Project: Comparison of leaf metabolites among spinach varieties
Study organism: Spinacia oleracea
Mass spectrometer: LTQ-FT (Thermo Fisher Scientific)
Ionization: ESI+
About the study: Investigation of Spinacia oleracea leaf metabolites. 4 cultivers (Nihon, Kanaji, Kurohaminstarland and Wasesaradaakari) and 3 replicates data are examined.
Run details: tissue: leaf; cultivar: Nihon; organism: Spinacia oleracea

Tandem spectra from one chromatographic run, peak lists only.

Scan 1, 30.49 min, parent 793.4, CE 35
227.3;87,
360.3;816,
390.0;369,
427.1;259,
439.2;691,
556.0;78,
599.3;276,
600.5;348,
619.1;119,
656.9;858,
659.6;286,
693.6;945,
712.8;413,
716.5;394,
739.1;260,
750.5;459,
774.6;1000,
775.4;372,
776.2;782

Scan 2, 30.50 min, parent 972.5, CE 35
329.5;118,
393.5;80,
420.9;32,
439.2;1000,
566.6;123,
681.5;83,
687.2;113,
792.2;49,
792.9;98,
810.0;161,
866.2;153,
867.8;47

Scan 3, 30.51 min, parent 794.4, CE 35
359.8;67,
458.3;90,
617.4;86,
671.4;97,
672.3;125,
674.1;45,
688.6;54,
703.4;125,
736.4;178,
745.0;79,
747.6;225,
749.0;107,
751.2;53,
752.0;59,
757.8;96,
762.4;59,
772.0;283,
773.1;156,
773.8;70,
774.7;1000,
775.4;48,
776.3;123

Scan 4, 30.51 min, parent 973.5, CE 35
336.1;96,
394.2;74,
438.9;410,
439.8;1000,
440.4;137,
677.3;292,
705.7;263,
742.2;73,
743.8;246,
810.1;255,
811.4;122,
817.8;168,
861.3;52,
872.1;75,
874.5;314,
907.0;50,
919.7;274

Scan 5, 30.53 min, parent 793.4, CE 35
308.1;86,
309.9;139,
393.3;89,
407.4;115,
492.2;112,
550.6;138,
561.3;73,
590.3;118,
617.3;129,
631.3;103,
645.4;153,
721.2;95,
732.6;223,
733.7;78,
735.5;61,
753.4;274,
757.1;308,
761.6;1000,
774.4;266,
775.2;229,
777.4;78,
785.1;170

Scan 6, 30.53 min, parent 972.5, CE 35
343.5;69,
376.7;80,
393.3;119,
439.4;1000,
566.4;74,
747.4;76,
793.5;139,
810.3;82,
829.2;108,
830.8;352,
843.4;97,
891.6;55,
948.3;289

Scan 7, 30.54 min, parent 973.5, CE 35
281.1;411,
324.4;321,
358.3;250,
394.6;125,
421.3;452,
439.3;946,
440.5;376,
508.9;662,
521.8;264,
618.3;190,
741.7;353,
743.4;94,
793.4;203,
811.4;403,
916.4;1000

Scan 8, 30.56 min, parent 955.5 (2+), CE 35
373.2;1000,
615.4;738

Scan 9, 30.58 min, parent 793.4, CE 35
289.2;125,
368.5;82,
392.0;178,
442.1;51,
450.8;55,
466.9;119,
488.8;128,
496.4;257,
499.8;74,
503.1;109,
528.4;157,
529.0;293,
572.5;490,
605.7;143,
613.5;105,
643.4;74,
701.0;197,
745.0;132,
745.7;192,
748.7;97,
763.0;316,
774.5;1000

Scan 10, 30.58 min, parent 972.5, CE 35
289.3;432,
312.2;167,
351.1;378,
411.1;142,
439.4;689,
598.7;411,
756.5;474,
793.0;446,
809.8;568,
872.4;152,
877.0;833,
921.2;677,
928.6;1000

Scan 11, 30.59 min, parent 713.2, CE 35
260.2;37,
328.1;44,
331.2;29,
345.1;28,
346.0;35,
353.0;96,
361.1;1000

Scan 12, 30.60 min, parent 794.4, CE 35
237.2;153,
316.5;307,
353.2;458,
359.9;200,
375.3;187,
495.8;249,
520.2;217,
619.0;249,
624.1;334,
680.9;271,
689.6;516,
690.3;168,
705.2;147,
719.9;205,
720.9;661,
738.2;383,
739.1;216,
762.0;411,
774.6;1000,
776.2;568,
776.9;393,
777.6;165

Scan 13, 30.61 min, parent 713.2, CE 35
260.2;38,
328.1;47,
331.1;31,
345.1;23,
346.1;36,
353.1;85,
361.1;1000

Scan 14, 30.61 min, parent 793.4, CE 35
282.9;99,
308.4;83,
360.0;213,
427.3;42,
531.2;93,
573.5;242,
613.1;137,
628.2;56,
631.3;126,
652.7;195,
658.9;639,
663.7;99,
680.1;218,
706.0;280,
718.7;242,
721.0;243,
727.5;47,
741.6;268,
757.0;129,
765.3;39,
773.9;1000,
775.5;298

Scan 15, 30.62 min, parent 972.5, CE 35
393.1;330,
439.3;1000,
703.3;125,
807.7;133,
810.0;256,
873.3;166,
891.0;266,
936.5;106,
954.6;157

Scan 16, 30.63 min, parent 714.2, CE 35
260.2;38,
261.2;30,
328.0;40,
329.2;40,
331.1;26,
332.2;26,
346.1;53,
347.2;26,
353.1;85,
354.1;57,
361.1;926,
362.1;1000

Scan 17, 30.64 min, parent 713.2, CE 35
260.0;33,
328.1;38,
331.1;31,
346.1;50,
353.0;76,
361.1;1000

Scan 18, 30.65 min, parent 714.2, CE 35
260.1;44,
261.2;44,
299.1;20,
328.0;52,
329.1;38,
331.1;42,
332.2;30,
345.1;25,
346.1;59,
347.1;30,
353.1;98,
354.2;91,
361.1;963,
362.1;1000

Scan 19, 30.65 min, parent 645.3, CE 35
448.2;43,
460.2;28,
477.1;25,
490.1;59,
492.1;40,
522.1;127,
595.2;45,
613.2;1000

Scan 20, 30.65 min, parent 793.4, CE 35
280.5;40,
328.6;162,
351.2;250,
438.9;47,
473.3;79,
520.1;43,
553.4;579,
573.0;179,
612.0;383,
617.3;346,
624.2;47,
631.2;427,
701.4;68,
704.4;124,
707.2;89,
718.0;605,
746.8;47,
758.2;272,
765.1;64,
770.3;1000,
774.4;71,
775.4;245

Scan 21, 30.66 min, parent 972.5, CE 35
393.5;28,
437.2;125,
439.2;1000,
757.0;48,
818.4;296,
885.4;206,
907.5;117,
940.1;94,
954.0;21

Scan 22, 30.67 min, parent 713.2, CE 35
260.1;44,
328.2;42,
331.1;35,
345.0;28,
346.2;36,
353.1;72,
361.1;1000

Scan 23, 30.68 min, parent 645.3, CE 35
448.1;43,
460.2;24,
476.4;26,
490.1;58,
492.1;32,
522.1;139,
595.3;57,
613.1;1000

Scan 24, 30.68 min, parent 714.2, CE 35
260.1;44,
261.1;30,
328.2;37,
329.1;34,
331.1;42,
332.1;39,
346.1;51,
347.1;32,
353.0;91,
354.1;80,
361.1;1000,
362.1;921

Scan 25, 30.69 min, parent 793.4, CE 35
349.2;79,
383.7;93,
387.3;156,
439.3;86,
457.0;75,
555.5;229,
594.8;109,
611.0;67,
631.0;81,
631.7;79,
645.9;481,
672.0;189,
678.2;79,
695.6;96,
714.6;138,
719.4;241,
747.5;168,
750.5;148,
757.3;158,
774.7;1000,
775.4;110,
779.5;146

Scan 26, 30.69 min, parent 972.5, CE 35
439.2;1000,
752.2;45,
844.5;67,
845.9;68,
859.1;61,
936.0;47,
954.1;63

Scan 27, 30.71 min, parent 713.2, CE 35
260.1;42,
328.2;37,
331.1;40,
345.2;31,
346.1;34,
353.0;92,
361.1;1000

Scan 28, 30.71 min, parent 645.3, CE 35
448.2;54,
460.3;24,
490.1;56,
492.2;36,
522.2;126,
595.3;39,
613.2;1000

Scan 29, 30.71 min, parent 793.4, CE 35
439.3;224,
483.4;134,
555.4;360,
566.2;142,
571.3;90,
598.6;178,
601.4;57,
616.9;188,
631.3;264,
664.3;115,
680.0;503,
700.1;171,
703.2;197,
755.1;245,
760.0;1000,
761.3;178,
770.4;659,
771.4;494,
774.6;839,
775.3;432,
775.9;204,
779.7;192

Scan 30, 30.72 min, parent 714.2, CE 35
260.1;59,
261.2;25,
300.2;28,
303.2;22,
328.1;48,
329.1;48,
331.0;55,
332.2;46,
345.1;31,
346.1;61,
347.2;41,
353.0;96,
354.1;74,
361.1;890,
362.1;1000

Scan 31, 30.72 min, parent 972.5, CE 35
439.3;1000,
685.2;426

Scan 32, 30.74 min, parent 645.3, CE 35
448.2;41,
460.2;24,
477.1;22,
490.1;68,
492.2;32,
522.1;131,
595.2;42,
613.2;1000

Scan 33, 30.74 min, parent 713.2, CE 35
260.1;48,
328.2;40,
331.0;40,
345.1;24,
346.0;38,
353.1;78,
361.1;1000

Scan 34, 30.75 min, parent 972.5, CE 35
343.2;28,
351.4;171,
383.4;53,
439.3;1000,
589.0;55,
653.2;69,
792.8;107,
810.4;35,
914.3;225,
928.7;62

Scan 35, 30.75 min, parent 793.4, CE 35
300.4;258,
309.2;207,
376.2;170,
576.5;152,
619.1;305,
631.3;161,
645.5;123,
654.5;285,
679.2;167,
699.3;113,
703.6;343,
728.1;979,
738.0;744,
743.4;291,
751.2;262,
761.1;201,
764.2;1000,
769.4;506,
772.3;169,
774.3;440,
775.4;917,
779.8;188

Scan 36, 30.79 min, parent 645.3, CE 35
448.2;40,
460.2;25,
490.1;64,
492.2;23,
522.1;90,
595.2;34,
613.1;1000

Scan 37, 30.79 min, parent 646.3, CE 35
449.1;32,
491.1;50,
522.3;25,
523.2;60,
596.1;49,
614.1;1000

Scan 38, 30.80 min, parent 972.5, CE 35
393.4;602,
439.3;1000,
607.0;392,
716.5;268,
747.3;427,
774.0;76,
810.3;314,
885.6;276,
954.6;349,
955.7;168

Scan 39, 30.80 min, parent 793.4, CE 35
228.2;132,
307.4;58,
326.0;150,
347.2;224,
389.2;302,
396.3;540,
413.2;211,
555.3;150,
560.9;1000,
617.5;102,
631.1;297,
640.9;554,
644.4;433,
703.8;382,
715.7;667,
747.5;150,
748.7;279,
757.4;260,
765.4;365,
772.7;177,
774.7;193,
778.8;204

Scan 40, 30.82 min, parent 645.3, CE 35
448.2;48,
490.2;52,
522.1;84,
595.3;40,
613.1;1000

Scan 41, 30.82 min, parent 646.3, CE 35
449.1;32,
491.1;45,
522.4;21,
523.2;55,
596.3;45,
614.1;1000

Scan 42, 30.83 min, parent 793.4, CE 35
277.3;98,
281.2;87,
335.5;111,
361.9;105,
469.2;106,
476.0;134,
548.8;295,
605.7;102,
631.1;224,
637.9;213,
661.5;188,
683.1;193,
695.7;88,
703.1;137,
718.3;169,
728.5;263,
743.6;101,
760.1;342,
761.4;100,
772.9;200,
774.4;655,
775.5;1000

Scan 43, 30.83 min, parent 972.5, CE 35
439.1;1000,
600.4;227,
650.3;178,
791.8;181,
885.9;144,
918.5;358,
936.3;680

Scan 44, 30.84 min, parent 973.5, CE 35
287.1;157,
394.5;130,
440.4;930,
543.0;98,
632.3;86,
677.5;342,
742.7;413,
760.9;128,
806.2;344,
810.9;360,
842.9;646,
845.4;271,
850.4;74,
891.8;643,
898.2;339,
927.3;283,
935.6;911,
942.7;371,
943.5;1000,
954.8;183,
956.0;504

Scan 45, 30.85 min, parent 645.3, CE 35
448.2;37,
460.2;30,
490.2;57,
492.2;26,
522.2;79,
595.3;46,
613.2;1000

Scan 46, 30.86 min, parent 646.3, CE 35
449.2;26,
491.1;42,
523.2;65,
596.3;38,
614.1;1000

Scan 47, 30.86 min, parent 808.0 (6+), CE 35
602.8;96,
628.9;123,
685.4;248,
718.2;91,
742.0;272,
760.0;1000,
767.7;75,
790.5;75,
840.8;211,
847.1;354,
868.9;89,
899.9;162,
900.8;113,
903.4;233,
904.1;201,
919.2;466,
919.9;79,
1012.7;396,
1013.3;809,
1050.6;90,
1120.5;128,
1121.1;147

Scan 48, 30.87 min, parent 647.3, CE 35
450.2;20,
491.0;21,
492.1;49,
523.1;24,
524.2;52,
597.3;34,
615.1;1000

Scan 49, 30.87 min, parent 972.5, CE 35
411.6;77,
421.4;63,
428.5;212,
438.9;955,
439.5;243,
514.5;201,
603.1;501,
723.9;1000,
733.3;378,
736.3;985,
825.5;221,
839.7;528,
912.1;395,
918.1;391,
954.4;149

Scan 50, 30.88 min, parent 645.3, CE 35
448.2;39,
490.2;52,
522.2;84,
595.3;44,
613.2;1000

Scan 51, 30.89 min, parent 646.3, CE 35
449.2;30,
491.2;40,
523.1;60,
596.2;42,
614.1;1000

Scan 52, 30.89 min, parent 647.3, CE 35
450.2;27,
492.1;40,
523.1;29,
524.1;51,
597.1;44,
613.1;23,
615.1;1000

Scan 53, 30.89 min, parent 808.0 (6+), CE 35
602.8;61,
628.6;67,
685.4;154,
733.2;71,
741.8;216,
742.5;63,
760.0;765,
767.0;84,
788.1;63,
790.6;67,
838.1;66,
840.6;153,
842.6;100,
846.9;246,
868.9;116,
900.0;98,
903.4;244,
904.0;59,
919.1;376,
1012.9;1000,
1050.4;80,
1120.3;114

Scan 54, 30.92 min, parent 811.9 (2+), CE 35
308.2;27,
666.1;51,
666.9;108,
680.6;607,
681.4;99,
722.9;81,
723.5;105,
728.2;47,
729.0;37,
737.1;1000,
737.9;196,
788.9;238,
793.8;47,
794.7;93,
1066.5;40,
1067.4;58,
1164.5;56,
1165.5;116,
1166.5;117,
1221.6;28,
1222.6;70,
1223.6;57

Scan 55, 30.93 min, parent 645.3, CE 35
448.2;40,
460.2;21,
490.1;66,
492.2;31,
522.1;73,
595.2;45,
613.2;1000

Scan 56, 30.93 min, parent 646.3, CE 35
449.1;33,
491.1;47,
493.3;22,
523.1;59,
596.3;43,
613.5;90,
614.2;1000

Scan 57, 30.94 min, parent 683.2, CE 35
260.1;25,
298.1;56,
315.1;68,
316.2;47,
331.1;1000,
353.2;41,
651.2;33

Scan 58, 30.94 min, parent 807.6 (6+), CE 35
602.6;151,
685.1;170,
685.8;109,
733.2;115,
741.8;282,
742.5;114,
759.9;1000,
767.0;96,
767.9;106,
788.3;135,
790.7;160,
840.7;617,
847.1;239,
847.9;112,
900.1;331,
903.6;253,
904.4;95,
919.1;680,
987.4;159,
1012.7;699,
1013.3;798,
1120.7;156

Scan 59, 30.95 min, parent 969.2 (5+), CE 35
435.9;41,
610.7;55,
612.1;98,
620.2;48,
649.8;36,
651.5;43,
662.8;36,
685.4;79,
698.0;40,
742.1;192,
744.1;41,
830.8;36,
836.3;43,
840.7;62,
889.8;35,
907.2;37,
1120.4;1000,
1121.3;49,
1158.5;69,
1224.4;86,
1254.9;80,
1519.0;43

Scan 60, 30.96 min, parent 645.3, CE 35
448.2;37,
460.3;21,
490.2;55,
492.2;39,
522.1;93,
595.2;48,
613.1;1000

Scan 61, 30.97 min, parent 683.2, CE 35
260.1;35,
298.1;48,
315.1;71,
316.1;46,
331.1;1000,
353.0;44

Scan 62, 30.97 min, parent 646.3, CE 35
449.1;28,
491.2;41,
493.2;38,
523.2;60,
596.3;22,
614.1;1000

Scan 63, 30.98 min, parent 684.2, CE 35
260.2;32,
261.2;35,
273.1;22,
274.1;20,
282.2;21,
298.1;59,
299.1;52,
315.1;64,
316.1;106,
317.1;47,
331.1;919,
332.1;1000,
353.1;51,
354.0;36
